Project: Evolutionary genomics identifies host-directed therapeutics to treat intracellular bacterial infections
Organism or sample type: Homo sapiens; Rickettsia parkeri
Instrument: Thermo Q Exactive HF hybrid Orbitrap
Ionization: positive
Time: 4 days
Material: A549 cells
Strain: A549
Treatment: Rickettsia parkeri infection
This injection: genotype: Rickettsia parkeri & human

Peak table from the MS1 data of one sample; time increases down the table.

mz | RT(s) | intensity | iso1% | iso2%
372.2224 | 74 | 5.6e5 | - | -
144.0655 | 74 | 4.6e5 | - | -
195.1572 | 74 | 4.0e5 | - | -
474.8455 | 74 | 3.6e5 | - | -
109.5240 | 74 | 3.5e5 | - | -
183.0003 | 74 | 3.4e5 | - | -
286.1645 | 74 | 3.0e5 | - | -
476.8464 | 74 | 2.5e5 | - | -
237.1330 | 74 | 2.4e5 | - | -
167.9820 | 74 | 2.4e5 | - | -
160.1331 | 74 | 4.3e5 | - | -
90.0085 | 74 | 3.4e5 | - | -
324.2012 | 74 | 2.7e5 | - | -
272.2218 | 75 | 4.0e5 | - | -
362.1739 | 75 | 4.0e5 | - | -
348.2015 | 75 | 3.5e5 | - | -
252.1439 | 75 | 3.4e5 | - | -
270.0784 | 75 | 2.9e5 | - | -
88.0757 | 75 | 2.3e6 | - | -
298.2223 | 75 | 8.0e5 | - | -
158.1175 | 75 | 6.7e5 | - | -
234.0971 | 75 | 6.5e5 | - | -
156.1019 | 75 | 2.8e5 | - | -
281.1957 | 75 | 7.8e5 | - | -
449.8139 | 75 | 6.2e5 | - | -
447.2822 | 75 | 4.8e5 | - | -
182.9974 | 75 | 4.6e5 | - | -
423.7900 | 75 | 3.2e5 | - | -
112.5197 | 75 | 3.0e5 | - | -
109.0224 | 76 | 2.8e6 | - | -
268.1753 | 76 | 1.9e6 | - | -
341.9235 | 76 | 1.4e6 | 28 | -
182.9756 | 76 | 1.4e6 | - | -
137.0000 | 76 | 1.3e6 | - | -
298.1859 | 76 | 6.1e5 | - | -
77.0390 | 76 | 3.2e5 | - | -
178.9905 | 76 | 2.8e5 | - | -
282.1911 | 76 | 2.6e5 | - | -
196.1591 | 76 | 2.5e5 | - | -
408.8257 | 76 | 2.5e5 | - | -
459.8584 | 76 | 2.3e5 | - | -
270.1909 | 76 | 2.2e6 | 10 | -
264.8917 | 76 | 7.4e5 | - | -
410.8219 | 76 | 2.9e5 | - | -
187.0964 | 76 | 2.6e5 | - | -
104.0706 | 77 | 1.3e6 | - | -
214.1017 | 77 | 5.8e5 | - | -
235.1537 | 77 | 2.8e5 | - | -
469.7973 | 77 | 2.4e5 | - | -
215.9784 | 77 | 2.0e6 | - | -
212.0003 | 77 | 1.6e6 | - | -
351.9505 | 77 | 1.4e6 | - | -
253.0269 | 77 | 1.4e6 | - | -
357.9304 | 77 | 1.4e6 | - | -
233.0048 | 77 | 7.6e5 | - | -
179.1101 | 77 | 4.1e5 | - | -
216.1593 | 77 | 3.8e5 | - | -
168.0106 | 77 | 3.1e5 | - | -
145.0542 | 77 | 2.6e5 | - | -
203.1642 | 78 | 2.6e5 | - | -
291.1986 | 78 | 2.6e6 | - | -
80.0495 | 78 | 2.1e6 | - | -
116.0706 | 78 | 1.6e6 | - | -
372.2741 | 78 | 7.4e5 | - | -
337.2371 | 78 | 6.0e5 | - | -
176.0916 | 78 | 5.5e5 | - | -
314.2172 | 78 | 4.8e5 | - | -
382.2433 | 78 | 3.4e5 | - | -
220.0824 | 78 | 3.4e5 | - | -
183.0320 | 78 | 3.4e5 | - | -
256.0629 | 78 | 3.3e5 | - | -
316.1865 | 78 | 8.2e5 | - | -
397.9051 | 78 | 7.4e5 | - | -
240.1805 | 78 | 6.3e5 | - | -
491.3090 | 78 | 6.1e5 | - | -
339.1366 | 78 | 5.8e5 | - | -
235.0261 | 78 | 4.3e5 | - | -
188.1644 | 78 | 4.0e5 | - | -
395.9059 | 78 | 3.5e5 | - | -
202.1226 | 78 | 3.0e5 | - | -
208.1695 | 78 | 2.9e5 | - | -
289.2484 | 78 | 2.9e5 | - | -
541.7989 | 78 | 2.6e5 | - | -
209.1535 | 78 | 2.4e5 | - | -
144.9888 | 79 | 4.4e5 | - | -
157.0835 | 79 | 3.9e5 | - | -
180.1745 | 79 | 3.1e5 | - | -
179.1277 | 79 | 1.4e6 | - | -
295.9947 | 79 | 1.1e6 | - | -
156.9859 | 79 | 1.0e6 | - | -
254.9681 | 79 | 9.5e5 | - | -
317.1891 | 79 | 8.9e5 | - | -
248.9772 | 79 | 6.7e5 | - | -
456.8591 | 79 | 6.6e5 | - | -
196.1547 | 79 | 6.0e5 | - | -
530.8818 | 79 | 5.2e5 | - | -
249.9753 | 79 | 4.9e5 | - | -
268.9831 | 79 | 4.6e5 | - | -
270.9833 | 79 | 3.5e5 | - | -
491.8519 | 79 | 3.0e5 | - | -
199.1805 | 79 | 2.9e5 | - | -
290.0034 | 79 | 2.8e5 | - | -
468.8861 | 79 | 2.7e5 | - | -
454.8611 | 80 | 1.5e6 | - | -
386.8736 | 80 | 1.3e6 | - | -
398.9029 | 80 | 1.2e6 | 13 | 40
394.9071 | 80 | 7.7e5 | - | -
462.8947 | 80 | 6.2e5 | 46 | -
373.8864 | 80 | 4.0e5 | - | -
267.9965 | 80 | 4.0e5 | - | -
449.1553 | 80 | 3.6e5 | - | -
115.9594 | 80 | 3.5e5 | - | -
387.2673 | 80 | 3.2e5 | - | -
277.9332 | 80 | 3.1e5 | - | -
423.8637 | 80 | 2.9e5 | - | -
343.9238 | 80 | 2.8e5 | - | -
378.8430 | 80 | 2.8e5 | - | -
117.1022 | 80 | 1.1e6 | - | -
303.1734 | 80 | 9.6e5 | - | -
355.8759 | 80 | 8.3e5 | - | -
187.1328 | 80 | 8.1e5 | - | -
166.0498 | 80 | 7.1e5 | - | -
473.8115 | 80 | 5.4e5 | - | -
513.3218 | 80 | 5.1e5 | 66 | -
388.8715 | 80 | 5.0e5 | - | -
165.0480 | 80 | 3.7e5 | - | -
376.8451 | 80 | 2.8e5 | - | -
265.1645 | 80 | 2.5e5 | - | -
169.9772 | 80 | 2.3e6 | - | -
213.9828 | 80 | 2.1e6 | - | -
170.9609 | 80 | 6.0e5 | - | -
141.9522 | 80 | 3.4e5 | - | -
374.0830 | 81 | 2.6e6 | - | -
320.8843 | 81 | 1.1e6 | - | -
136.0216 | 81 | 1.1e6 | - | -
535.3353 | 81 | 6.3e5 | - | -
308.8577 | 81 | 4.1e5 | - | -
395.2513 | 81 | 3.9e5 | - | -
423.7900 | 81 | 3.2e5 | - | -
377.8293 | 81 | 2.3e5 | - | -
310.8551 | 81 | 2.3e5 | - | -
318.8865 | 81 | 2.7e6 | - | -
227.1752 | 81 | 1.4e6 | - | -
74.0601 | 81 | 9.9e5 | - | -
255.0426 | 81 | 7.0e5 | - | -
206.1022 | 81 | 4.7e5 | - | -
115.0885 | 81 | 3.7e5 | - | -
322.8831 | 81 | 3.5e5 | - | -
316.8910 | 81 | 3.3e5 | - | -
537.5350 | 81 | 2.4e5 | - | -
226.2164 | 81 | 2.3e5 | - | -
230.1750 | 82 | 2.9e6 | - | -
172.0968 | 82 | 2.3e6 | - | -
212.1644 | 82 | 2.2e6 | - | -
162.0760 | 82 | 1.4e6 | - | -
90.0550 | 82 | 1.4e6 | - | -
284.2065 | 82 | 1.0e6 | - | -
231.1590 | 82 | 5.3e5 | - | -
439.2770 | 82 | 4.5e5 | - | -
94.0652 | 82 | 3.0e5 | - | -
216.1594 | 82 | 1.9e6 | - | -
198.1488 | 82 | 1.8e6 | - | -
284.0578 | 82 | 1.6e6 | - | -
267.1801 | 82 | 1.4e6 | - | -
202.1436 | 82 | 8.1e5 | - | -
132.1019 | 82 | 7.6e5 | - | -
153.1274 | 82 | 7.3e5 | - | -
114.0550 | 82 | 7.2e5 | - | -
234.1337 | 82 | 7.0e5 | - | -
167.1067 | 82 | 7.0e5 | - | -
213.1483 | 82 | 6.2e5 | - | -
115.0754 | 82 | 5.7e5 | - | -
185.1170 | 82 | 4.8e5 | - | -
276.1443 | 82 | 4.4e5 | - | -
91.0543 | 82 | 4.0e5 | - | -
335.1270 | 82 | 2.7e6 | - | -
288.1554 | 82 | 1.9e6 | - | -
129.1022 | 82 | 1.8e6 | - | -
238.1648 | 82 | 1.6e6 | - | -
323.1059 | 82 | 1.6e6 | - | -
165.1121 | 82 | 1.6e6 | - | -
156.1019 | 82 | 1.6e6 | - | -
174.1124 | 82 | 1.4e6 | - | -
458.2608 | 82 | 1.3e6 | - | -
116.0818 | 82 | 1.2e6 | - | -
247.1287 | 82 | 1.2e6 | - | -
270.0423 | 82 | 1.2e6 | - | -
296.1703 | 82 | 1.2e6 | - | -
184.1332 | 82 | 1.0e6 | - | -
387.2237 | 82 | 1.0e6 | - | -
182.1387 | 82 | 9.4e5 | - | -
314.1807 | 82 | 8.8e5 | - | -
97.0648 | 82 | 8.7e5 | - | -
158.1176 | 82 | 8.7e5 | - | -
270.1546 | 82 | 7.9e5 | - | -
95.0855 | 82 | 7.9e5 | - | -
86.0601 | 82 | 7.6e5 | - | -
126.0913 | 82 | 7.5e5 | - | -
135.1168 | 82 | 6.8e5 | - | -
125.0960 | 82 | 5.7e5 | - | -
